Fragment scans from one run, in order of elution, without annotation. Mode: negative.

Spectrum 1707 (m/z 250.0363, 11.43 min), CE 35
166.0532|100
206.0461|2

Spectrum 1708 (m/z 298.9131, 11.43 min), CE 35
280.9025|100
214.9128|23
232.9241|22
298.9140|16
274.9697|4
250.9177|4

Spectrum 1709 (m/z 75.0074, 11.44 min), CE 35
75.0074|100
72.9917|5
70.8107|2
54.5130|1
54.3470|1

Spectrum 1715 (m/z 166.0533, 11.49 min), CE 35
166.0532|100
79.9559|35
80.9638|3

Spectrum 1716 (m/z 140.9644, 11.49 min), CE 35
74.9924|100
122.9057|13
140.9643|3
117.0396|2

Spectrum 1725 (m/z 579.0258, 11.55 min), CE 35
158.9242|100
78.9576|88
111.0187|67
96.9683|33
272.9568|32
402.9943|27
323.0284|24
384.9828|22
254.9904|18
305.0167|13
192.9901|9
290.9659|4
211.0006|4
178.9747|4
483.9091|3
280.0203|3
174.9790|3
230.9126|3
176.0890|2
94.0097|2

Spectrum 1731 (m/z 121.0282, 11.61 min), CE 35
121.0281|100
94.9916|15
93.0330|8
108.0204|2
91.0841|2

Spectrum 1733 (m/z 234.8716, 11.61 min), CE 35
234.8716|100
220.1461|37
156.8936|8
147.0439|4
220.1678|2
216.8613|2
178.0999|1
216.9114|1
75.0663|1
51.0170|1

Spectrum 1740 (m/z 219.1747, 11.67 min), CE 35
219.1747|100
219.1396|1
219.2200|1
219.2667|1
219.0951|1

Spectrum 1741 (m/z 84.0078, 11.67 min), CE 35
57.3982|100
59.2464|78
50.4853|70

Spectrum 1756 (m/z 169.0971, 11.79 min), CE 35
169.0971|100
125.0946|8
166.0208|8
141.8125|8
139.9939|7

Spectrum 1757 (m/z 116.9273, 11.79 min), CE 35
116.9272|100
60.9917|23
99.9244|17
73.0281|13
72.9684|10
74.9926|10
90.9697|1
59.0124|1
83.8694|1

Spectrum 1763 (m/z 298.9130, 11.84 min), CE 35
280.9027|100
298.9133|20
214.9131|18
232.9232|13
64.8886|2

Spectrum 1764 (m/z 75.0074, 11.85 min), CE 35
75.0073|100
72.9919|4
73.0287|1
54.0434|1

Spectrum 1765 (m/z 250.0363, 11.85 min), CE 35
166.0532|100
79.9560|3
166.0755|3
72.9344|3
74.1023|2

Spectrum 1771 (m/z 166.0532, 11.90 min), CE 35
166.0532|100
79.9559|34
80.9638|2
122.0234|2

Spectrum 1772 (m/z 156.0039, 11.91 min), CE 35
68.0240|100
112.0140|14
92.0495|3
122.9704|2

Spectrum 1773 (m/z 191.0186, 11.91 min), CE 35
111.0074|100
87.0074|63
164.9382|59
85.0279|36
90.9699|14
169.0744|14
178.0329|12
88.0655|12

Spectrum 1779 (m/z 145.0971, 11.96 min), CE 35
145.0970|100
56.9945|6
101.0594|2
100.9841|2
60.9916|1
100.9241|1
83.0488|1
108.9893|1

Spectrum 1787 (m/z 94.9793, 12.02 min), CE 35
76.9686|100
94.9792|95

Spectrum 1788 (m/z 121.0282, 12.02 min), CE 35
121.0282|100
94.9916|16
93.0332|10
108.0207|2
71.1011|2

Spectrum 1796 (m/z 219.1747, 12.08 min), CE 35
219.1748|100
215.0347|2
145.9758|1
145.0969|1
99.9702|1

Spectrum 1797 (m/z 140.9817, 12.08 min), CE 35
140.9816|100
112.9867|56
74.9924|28
122.9051|4

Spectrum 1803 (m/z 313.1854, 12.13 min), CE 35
145.0970|100

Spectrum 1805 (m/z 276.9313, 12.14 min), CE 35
276.9312|100
258.9193|24
240.9094|4
79.9562|3
148.9611|2
212.9624|2
56.9305|2
53.0295|1

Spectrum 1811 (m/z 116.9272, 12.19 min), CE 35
116.9272|100
99.9244|18
60.9917|11
73.0281|7
72.9683|4
74.9925|4
59.0123|1

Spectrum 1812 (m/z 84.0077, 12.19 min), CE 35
78.6605|100
74.7719|86
72.4274|84
63.4563|83
50.5575|73

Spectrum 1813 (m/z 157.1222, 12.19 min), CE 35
90.9700|100
157.1223|75
74.9923|7
113.0592|5
133.0169|3
129.8313|2

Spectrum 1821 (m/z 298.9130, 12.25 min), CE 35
280.9026|100
214.9134|22
298.9119|18
232.9231|12
105.0028|2

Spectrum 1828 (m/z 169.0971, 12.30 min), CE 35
169.0972|100
125.0955|15
163.9805|10
167.1035|10
79.0010|10

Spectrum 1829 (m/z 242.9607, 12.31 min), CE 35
224.9499|100
145.0969|57
180.9547|18
59.0124|14
152.9959|8

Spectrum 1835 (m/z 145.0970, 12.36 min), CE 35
145.0969|100
56.9944|13
100.9843|3
60.9917|2
100.9244|2
126.9855|2
83.0490|2
101.0592|1
99.0414|1
56.0769|1

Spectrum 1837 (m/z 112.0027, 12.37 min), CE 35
112.0027|100
84.0078|10
68.0126|4

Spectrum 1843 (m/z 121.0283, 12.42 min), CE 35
121.0281|100
94.9916|19
93.0331|11

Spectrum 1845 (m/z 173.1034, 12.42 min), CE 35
131.0812|100
154.9588|6
154.9461|6
173.1031|5
156.0765|4

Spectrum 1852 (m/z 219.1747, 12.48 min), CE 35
219.1747|100
219.0877|1
219.1316|1
219.2494|1

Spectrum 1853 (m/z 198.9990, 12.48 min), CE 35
128.9955|100
68.9943|25
58.9925|22
111.0075|19
67.0175|15
146.9864|14
180.9424|7
154.9973|3
180.9556|3
130.9914|2

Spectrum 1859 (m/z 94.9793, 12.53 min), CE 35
76.9686|100
94.9792|94

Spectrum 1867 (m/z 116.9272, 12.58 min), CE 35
116.9271|100
60.9917|18
99.9243|16
73.0281|8
72.9683|7
74.9924|6
59.0124|1
99.0070|1
102.9407|1

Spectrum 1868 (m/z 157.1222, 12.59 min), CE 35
90.9700|100
157.1222|72
74.9923|6
113.0593|6
133.0171|3

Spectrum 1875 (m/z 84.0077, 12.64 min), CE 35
53.8073|100
69.0911|95
53.4095|89

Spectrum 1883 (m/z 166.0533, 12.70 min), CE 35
166.0531|100
79.9559|34
80.9637|3
122.0317|1

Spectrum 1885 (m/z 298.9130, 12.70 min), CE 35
280.9025|100
214.9136|20
298.9138|19
232.9239|10

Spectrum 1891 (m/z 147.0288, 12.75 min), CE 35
147.0276|100
84.3417|54
134.1859|53
52.7753|52
108.4016|51
131.2617|47
62.0048|42

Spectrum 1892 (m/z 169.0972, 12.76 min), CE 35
169.0973|100
140.0703|13
90.9147|11

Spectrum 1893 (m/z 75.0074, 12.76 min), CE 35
75.0073|100
72.9916|4
73.0283|2
64.6637|1
50.2776|1

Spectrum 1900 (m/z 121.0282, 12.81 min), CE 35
121.0281|100
94.9917|26
93.0331|10
108.0205|2

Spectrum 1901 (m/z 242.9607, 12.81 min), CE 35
224.9497|100
180.9553|28
75.6905|10
91.2453|9
57.3675|8
71.2057|8
88.5530|8
63.7556|7

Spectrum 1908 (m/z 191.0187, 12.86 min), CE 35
111.0073|100
164.9386|84
87.0075|62
85.0283|48
150.9582|35
148.9614|21
89.8755|20
109.0476|18

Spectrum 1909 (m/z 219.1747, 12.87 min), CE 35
219.1747|100
219.2563|1
219.0809|1
219.2192|1

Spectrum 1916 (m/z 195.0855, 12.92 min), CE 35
178.0586|100
176.8942|53
176.9279|28
154.9583|11
116.9269|6
148.0484|5
161.1346|4
128.8332|4
88.1159|3

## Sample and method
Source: Mus musculus
Instrument: Thermo Q Exactive Orbitrap
Preparation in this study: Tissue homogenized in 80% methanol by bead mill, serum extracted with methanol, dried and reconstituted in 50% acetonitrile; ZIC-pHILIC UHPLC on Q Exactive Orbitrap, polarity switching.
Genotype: Akita diabetic dam
Health: diabetic pregnancy (hyperglycemic)
Time: embryonic day 10
Treatment: 13C-glucose infusion of dam for 3 hours
Material: fetal heart
Dataset: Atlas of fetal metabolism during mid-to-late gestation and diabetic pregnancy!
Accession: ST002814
